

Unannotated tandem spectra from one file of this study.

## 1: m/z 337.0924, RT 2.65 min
ion at 146.9375, 6
ion at 191.0550, 100
ion at 216.8937, 7
ion at 216.9175, 7
ion at 327.8087, 4

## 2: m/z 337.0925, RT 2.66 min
ion at 85.0277, 3
ion at 93.0331, 5
ion at 102.9479, 11
ion at 191.0551, 100

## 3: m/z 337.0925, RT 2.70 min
ion at 85.0282, 53
ion at 93.0330, 20
ion at 191.0546, 100
ion at 225.9591, 13
ion at 275.8280, 14

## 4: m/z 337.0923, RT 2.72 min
ion at 85.0278, 28
ion at 93.0326, 12
ion at 127.0385, 7
ion at 145.9348, 6
ion at 191.0551, 100

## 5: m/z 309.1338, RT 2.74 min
ion at 57.5737, 48
ion at 66.2179, 42
ion at 116.9787, 48
ion at 202.2945, 49
ion at 210.9595, 42
ion at 217.2845, 97
ion at 217.3108, 100
ion at 239.1687, 55

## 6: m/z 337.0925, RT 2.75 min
ion at 93.0329, 4
ion at 102.9474, 5
ion at 146.9373, 5
ion at 191.0550, 100

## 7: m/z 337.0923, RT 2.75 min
ion at 85.0281, 14
ion at 86.9084, 7
ion at 93.0329, 11
ion at 102.9476, 12
ion at 138.0123, 7
ion at 191.0551, 100

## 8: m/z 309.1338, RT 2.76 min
ion at 55.1666, 62
ion at 63.4566, 77
ion at 65.5431, 67
ion at 69.4370, 74
ion at 73.0625, 75
ion at 166.1812, 74
ion at 178.2336, 79
ion at 221.3591, 100

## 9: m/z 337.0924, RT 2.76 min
ion at 74.0370, 3
ion at 163.0403, 4
ion at 191.0551, 100
ion at 216.9048, 19
ion at 228.1704, 4
ion at 331.7760, 4

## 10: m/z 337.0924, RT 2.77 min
ion at 89.9873, 3
ion at 93.0326, 4
ion at 102.9474, 5
ion at 191.0551, 100

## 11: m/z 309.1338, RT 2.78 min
ion at 56.2185, 20
ion at 57.4586, 18
ion at 58.5569, 21
ion at 70.2416, 19
ion at 76.4771, 21
ion at 133.8981, 19
ion at 146.2686, 20
ion at 187.1266, 18
ion at 188.5253, 22
ion at 207.8235, 20
ion at 217.2964, 100

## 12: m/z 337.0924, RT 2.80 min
ion at 110.0259, 3
ion at 146.9370, 4
ion at 179.9159, 3
ion at 191.0551, 100

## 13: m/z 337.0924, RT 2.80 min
ion at 85.0280, 41
ion at 93.0332, 14
ion at 102.9467, 11
ion at 166.9949, 10
ion at 191.0549, 100

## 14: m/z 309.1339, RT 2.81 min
ion at 50.0007, 75
ion at 54.9822, 94
ion at 71.1040, 79
ion at 139.9740, 83
ion at 172.2194, 93
ion at 262.0418, 100

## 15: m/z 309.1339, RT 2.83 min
ion at 58.9208, 86
ion at 111.9734, 83
ion at 114.0627, 94
ion at 147.1811, 100
ion at 194.0474, 89
ion at 269.0839, 87

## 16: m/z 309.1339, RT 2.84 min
ion at 59.2016, 19
ion at 112.3641, 20
ion at 129.9565, 17
ion at 132.5497, 18
ion at 184.5001, 20
ion at 216.9236, 100
ion at 304.2706, 22

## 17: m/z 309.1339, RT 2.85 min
ion at 50.3196, 69
ion at 50.7272, 94
ion at 51.6012, 84
ion at 58.7937, 79
ion at 59.6225, 81
ion at 71.4780, 77
ion at 83.7951, 79
ion at 139.5722, 88
ion at 221.3629, 100
ion at 269.9312, 97

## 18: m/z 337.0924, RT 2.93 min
ion at 53.0060, 4
ion at 102.9474, 5
ion at 146.9370, 5
ion at 191.0552, 100
ion at 216.9126, 22
ion at 301.0149, 4

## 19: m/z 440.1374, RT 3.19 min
ion at 73.9818, 35
ion at 128.0340, 6
ion at 181.0684, 3
ion at 189.1275, 29
ion at 215.1065, 3
ion at 217.1229, 4
ion at 223.1153, 100
ion at 233.1174, 3
ion at 235.1327, 3
ion at 249.0949, 31
ion at 261.1127, 22
ion at 267.1057, 30
ion at 293.0849, 50
ion at 311.0954, 27

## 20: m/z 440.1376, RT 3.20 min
ion at 72.9740, 13
ion at 73.9818, 100
ion at 74.9896, 4
ion at 133.0647, 7
ion at 133.1010, 6
ion at 174.1042, 5
ion at 175.1119, 5
ion at 181.0676, 8
ion at 187.1115, 7
ion at 189.1274, 28
ion at 215.1072, 5
ion at 217.1226, 8
ion at 221.0995, 4
ion at 249.0949, 10

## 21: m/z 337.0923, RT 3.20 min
ion at 59.9531, 5
ion at 93.0331, 7
ion at 146.9364, 7
ion at 191.0549, 100

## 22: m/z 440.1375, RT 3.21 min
ion at 73.9818, 37
ion at 128.0339, 5
ion at 181.0685, 3
ion at 189.1275, 29
ion at 215.8715, 3
ion at 217.1230, 5
ion at 223.1154, 100
ion at 233.1179, 4
ion at 235.1333, 3
ion at 249.0948, 34
ion at 261.1128, 23
ion at 267.1056, 31
ion at 293.0848, 51
ion at 311.0955, 29

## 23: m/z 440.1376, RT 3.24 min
ion at 72.9740, 10
ion at 73.9819, 100
ion at 85.0102, 4
ion at 133.0647, 7
ion at 133.1008, 5
ion at 147.1163, 4
ion at 174.1032, 4
ion at 175.1110, 4
ion at 181.0692, 7
ion at 187.1111, 7
ion at 189.1277, 25
ion at 215.1064, 4
ion at 217.1231, 6
ion at 249.0937, 9

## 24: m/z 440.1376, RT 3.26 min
ion at 73.9818, 35
ion at 128.0342, 6
ion at 175.1118, 2
ion at 189.1275, 30
ion at 215.8690, 5
ion at 217.1224, 4
ion at 223.1154, 100
ion at 233.1173, 4
ion at 249.0949, 29
ion at 259.0983, 3
ion at 261.1129, 23
ion at 267.1056, 29
ion at 293.0850, 53
ion at 311.0956, 27

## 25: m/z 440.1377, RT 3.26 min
ion at 72.9739, 9
ion at 73.9818, 100
ion at 74.9897, 3
ion at 174.1039, 2
ion at 181.0678, 6
ion at 189.1275, 64
ion at 215.1066, 9
ion at 217.1227, 18
ion at 223.1153, 71
ion at 233.1177, 2
ion at 249.0947, 48
ion at 261.1115, 11
ion at 267.1058, 11
ion at 293.0847, 22

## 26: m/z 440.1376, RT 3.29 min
ion at 72.9740, 14
ion at 73.9818, 100
ion at 133.0645, 7
ion at 133.1009, 4
ion at 173.0974, 3
ion at 174.1046, 4
ion at 175.1119, 3
ion at 181.0677, 4
ion at 187.1131, 8
ion at 189.1273, 22
ion at 215.1080, 3
ion at 217.1231, 8
ion at 223.1153, 3
ion at 249.0954, 9

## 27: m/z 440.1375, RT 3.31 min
ion at 72.9740, 9
ion at 73.9818, 100
ion at 74.9898, 3
ion at 181.0684, 4
ion at 189.1276, 63
ion at 215.1075, 9
ion at 217.1227, 14
ion at 223.1153, 72
ion at 242.9366, 3
ion at 249.0948, 53
ion at 259.0973, 3
ion at 261.1142, 13
ion at 267.1055, 7
ion at 293.0845, 21

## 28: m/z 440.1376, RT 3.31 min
ion at 72.9740, 11
ion at 73.9818, 100
ion at 133.0648, 5
ion at 133.1010, 4
ion at 137.0957, 3
ion at 174.1043, 4
ion at 175.1114, 3
ion at 181.0684, 5
ion at 182.0759, 3
ion at 187.1121, 5
ion at 189.1272, 28
ion at 215.1061, 3
ion at 223.1152, 4
ion at 249.0947, 10

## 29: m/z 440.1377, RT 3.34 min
ion at 72.9741, 10
ion at 73.9818, 100
ion at 103.1100, 3
ion at 133.1006, 5
ion at 169.0677, 3
ion at 181.0684, 4
ion at 187.1115, 5
ion at 189.1269, 26
ion at 215.1058, 3
ion at 217.1226, 3
ion at 219.9363, 3
ion at 238.1993, 3
ion at 249.0937, 15
ion at 306.3479, 3

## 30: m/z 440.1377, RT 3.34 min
ion at 73.9818, 31
ion at 128.0342, 4
ion at 189.1270, 30
ion at 217.1230, 3
ion at 223.1155, 100
ion at 233.1169, 3
ion at 249.0947, 34
ion at 261.1132, 27
ion at 267.1061, 38
ion at 283.9196, 2
ion at 293.0852, 58
ion at 306.2783, 2
ion at 311.0953, 34
ion at 399.8822, 2

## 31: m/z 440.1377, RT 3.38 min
ion at 72.9740, 19
ion at 73.9819, 100
ion at 133.0639, 6
ion at 133.1024, 5
ion at 174.1052, 5
ion at 187.1111, 5
ion at 189.1279, 29
ion at 215.1073, 6
ion at 217.1222, 5
ion at 249.0963, 6
ion at 251.3068, 5
ion at 425.0242, 5

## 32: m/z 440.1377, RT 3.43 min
ion at 73.9818, 100
ion at 74.9892, 6
ion at 83.0068, 5
ion at 189.1275, 65
ion at 217.1231, 9
ion at 223.1156, 82
ion at 249.0961, 49
ion at 261.1124, 7
ion at 267.1045, 6
ion at 293.0836, 21

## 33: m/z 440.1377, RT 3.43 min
ion at 72.9738, 6
ion at 73.9818, 100
ion at 133.1008, 6
ion at 138.1651, 6
ion at 141.0723, 6
ion at 189.1272, 22
ion at 297.6871, 6

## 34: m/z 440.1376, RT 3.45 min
ion at 73.9817, 100
ion at 189.1270, 71
ion at 217.1222, 12
ion at 223.1156, 68
ion at 249.0949, 43
ion at 261.1119, 11
ion at 293.0856, 12

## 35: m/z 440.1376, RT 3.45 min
ion at 61.9722, 6
ion at 73.9817, 100
ion at 79.9799, 5
ion at 187.1129, 7
ion at 189.1276, 24

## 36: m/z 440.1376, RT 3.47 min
ion at 72.9742, 7
ion at 73.9818, 100
ion at 82.8910, 6
ion at 189.1279, 77
ion at 216.8225, 7
ion at 217.1228, 9
ion at 223.1161, 57
ion at 249.0940, 66
ion at 293.0857, 10
ion at 426.8764, 7

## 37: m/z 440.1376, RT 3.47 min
ion at 73.9817, 100
ion at 189.1278, 32
ion at 191.1449, 8
ion at 249.0933, 10

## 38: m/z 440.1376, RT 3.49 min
ion at 73.9818, 100
ion at 189.1276, 69
ion at 223.1149, 82
ion at 245.8167, 9
ion at 249.0944, 57
ion at 267.2447, 7
ion at 270.7393, 9
ion at 293.0848, 10

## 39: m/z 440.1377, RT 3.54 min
ion at 72.9738, 12
ion at 73.9818, 100
ion at 189.1276, 76
ion at 223.1158, 84
ion at 249.0944, 64
ion at 261.1123, 10
ion at 293.0846, 16
ion at 380.8446, 9
ion at 419.2043, 9

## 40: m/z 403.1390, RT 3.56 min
ion at 204.2349, 19
ion at 260.7213, 26
ion at 269.0818, 95
ion at 283.0973, 25
ion at 299.0916, 32
ion at 311.0907, 100
ion at 314.1153, 91

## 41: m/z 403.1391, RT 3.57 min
ion at 150.0021, 10
ion at 216.1972, 75
ion at 250.1460, 11
ion at 311.0905, 23
ion at 314.1158, 77
ion at 326.1142, 63
ion at 329.1400, 24
ion at 358.1052, 24
ion at 373.1305, 100

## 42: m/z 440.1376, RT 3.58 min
ion at 73.9816, 31
ion at 187.0230, 5
ion at 189.1270, 27
ion at 215.8544, 6
ion at 215.8786, 35
ion at 215.9031, 6
ion at 223.1149, 100
ion at 249.0943, 30
ion at 261.1126, 23
ion at 267.1051, 28
ion at 293.0844, 53
ion at 304.2815, 6
ion at 311.0934, 20
ion at 386.3954, 5

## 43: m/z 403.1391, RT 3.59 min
ion at 121.0282, 100
ion at 147.0439, 18
ion at 212.0467, 16
ion at 254.0574, 18
ion at 269.0821, 68
ion at 271.0971, 15
ion at 283.0969, 53
ion at 299.0904, 64

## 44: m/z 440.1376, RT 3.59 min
ion at 60.9770, 8
ion at 73.9818, 100
ion at 189.1274, 71
ion at 223.1155, 70
ion at 249.0952, 45
ion at 259.0966, 8
ion at 277.0734, 9

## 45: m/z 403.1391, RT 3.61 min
ion at 216.1996, 26
ion at 269.0827, 6
ion at 299.0907, 11
ion at 306.8200, 6
ion at 311.0911, 44
ion at 314.1155, 88
ion at 326.1145, 61
ion at 329.1386, 30
ion at 341.1403, 9
ion at 358.1068, 22
ion at 373.1289, 100
ion at 385.1273, 13

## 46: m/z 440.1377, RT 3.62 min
ion at 73.9820, 100
ion at 93.9025, 13
ion at 117.0133, 11
ion at 185.1121, 11

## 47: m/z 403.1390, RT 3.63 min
ion at 202.7761, 5
ion at 269.0817, 64
ion at 281.0797, 11
ion at 283.0978, 8
ion at 299.0911, 60
ion at 311.0925, 66
ion at 311.9959, 5
ion at 314.1149, 100
ion at 326.1152, 32
ion at 329.1393, 6
ion at 358.1036, 7
ion at 375.1947, 6

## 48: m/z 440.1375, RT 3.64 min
ion at 73.9819, 100
ion at 111.1156, 10
ion at 189.1274, 76
ion at 217.1217, 11
ion at 223.1146, 94
ion at 249.0942, 47
ion at 268.9648, 10
ion at 293.0840, 21

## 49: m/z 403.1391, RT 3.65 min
ion at 216.2052, 21
ion at 269.0812, 6
ion at 299.0929, 7
ion at 311.0925, 36
ion at 314.1158, 85
ion at 326.1161, 65
ion at 329.1388, 36
ion at 341.1397, 4
ion at 358.1062, 20
ion at 370.1066, 4
ion at 373.1288, 100
ion at 385.1303, 17

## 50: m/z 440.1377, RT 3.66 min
ion at 52.9295, 7
ion at 73.9817, 46
ion at 189.1274, 36
ion at 215.8899, 46
ion at 223.1156, 100
ion at 249.0943, 36
ion at 252.8921, 8
ion at 261.1119, 32
ion at 267.1046, 37
ion at 293.0850, 56
ion at 311.0944, 39
ion at 328.9452, 8

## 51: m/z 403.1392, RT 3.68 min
ion at 121.0279, 100
ion at 147.0441, 38
ion at 212.0477, 10
ion at 238.0623, 13
ion at 240.0416, 15
ion at 241.0863, 12
ion at 253.0858, 11
ion at 254.0577, 27
ion at 269.0811, 99
ion at 271.0980, 34
ion at 281.0795, 12
ion at 283.0969, 65
ion at 299.0922, 79
ion at 311.0923, 47

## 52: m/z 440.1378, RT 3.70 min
ion at 59.0758, 15
ion at 72.9741, 19
ion at 73.9818, 100
ion at 181.0678, 18
ion at 189.1263, 23
ion at 322.0684, 16
ion at 333.9635, 17
ion at 345.7740, 15

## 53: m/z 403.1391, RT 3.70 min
ion at 216.1891, 18
ion at 269.0803, 4
ion at 299.0920, 17
ion at 304.3004, 3
ion at 311.0917, 36
ion at 314.1158, 89
ion at 326.1152, 70
ion at 329.1378, 42
ion at 341.1386, 4
ion at 358.1055, 25
ion at 370.1054, 7
ion at 373.0760, 5
ion at 373.1284, 100
ion at 385.1285, 19

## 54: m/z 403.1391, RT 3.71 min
ion at 121.0281, 100
ion at 147.0445, 35
ion at 159.0438, 12
ion at 212.0471, 11
ion at 238.0638, 12
ion at 240.0420, 21
ion at 254.0592, 24
ion at 255.1023, 20
ion at 269.0814, 91
ion at 271.0974, 22
ion at 281.0807, 10
ion at 283.0970, 72
ion at 299.0918, 82
ion at 311.0917, 38

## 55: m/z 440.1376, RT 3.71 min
ion at 73.9817, 17
ion at 189.1266, 16
ion at 215.8720, 41
ion at 223.1153, 100
ion at 249.0939, 34
ion at 261.1132, 10
ion at 267.1058, 19
ion at 293.0850, 50
ion at 311.0974, 31

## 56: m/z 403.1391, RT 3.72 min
ion at 216.1911, 15
ion at 216.2188, 7
ion at 269.0825, 6
ion at 298.1201, 6
ion at 299.0921, 14
ion at 311.0920, 32
ion at 314.1159, 83
ion at 326.1158, 81
ion at 329.1379, 39
ion at 341.1351, 6
ion at 358.1066, 29
ion at 370.1060, 6
ion at 373.1281, 100
ion at 385.1296, 19

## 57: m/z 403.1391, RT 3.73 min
ion at 121.0280, 96
ion at 147.0442, 39
ion at 224.0472, 11
ion at 238.0633, 11
ion at 240.0435, 20
ion at 241.0850, 12
ion at 254.0584, 20
ion at 255.1030, 22
ion at 269.0813, 100
ion at 271.0971, 27
ion at 281.0816, 26
ion at 283.0959, 70
ion at 299.0926, 81
ion at 311.0922, 37

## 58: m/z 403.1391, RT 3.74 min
ion at 73.0307, 3
ion at 216.2078, 16
ion at 269.0812, 5
ion at 298.1209, 4
ion at 299.0914, 12
ion at 311.0915, 39
ion at 314.1157, 100
ion at 326.1149, 62
ion at 329.1397, 43
ion at 341.1394, 5
ion at 358.1062, 23
ion at 370.1042, 7
ion at 373.1284, 90
ion at 385.1284, 17

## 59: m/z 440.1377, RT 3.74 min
ion at 73.9820, 58
ion at 189.1275, 19
ion at 223.1154, 100
ion at 249.0942, 40
ion at 261.1104, 11
ion at 293.0854, 30

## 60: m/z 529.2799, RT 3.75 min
ion at 73.0283, 31
ion at 425.1991, 41
ion at 440.2206, 29
ion at 455.2444, 100
ion at 467.2805, 24
ion at 529.2821, 33
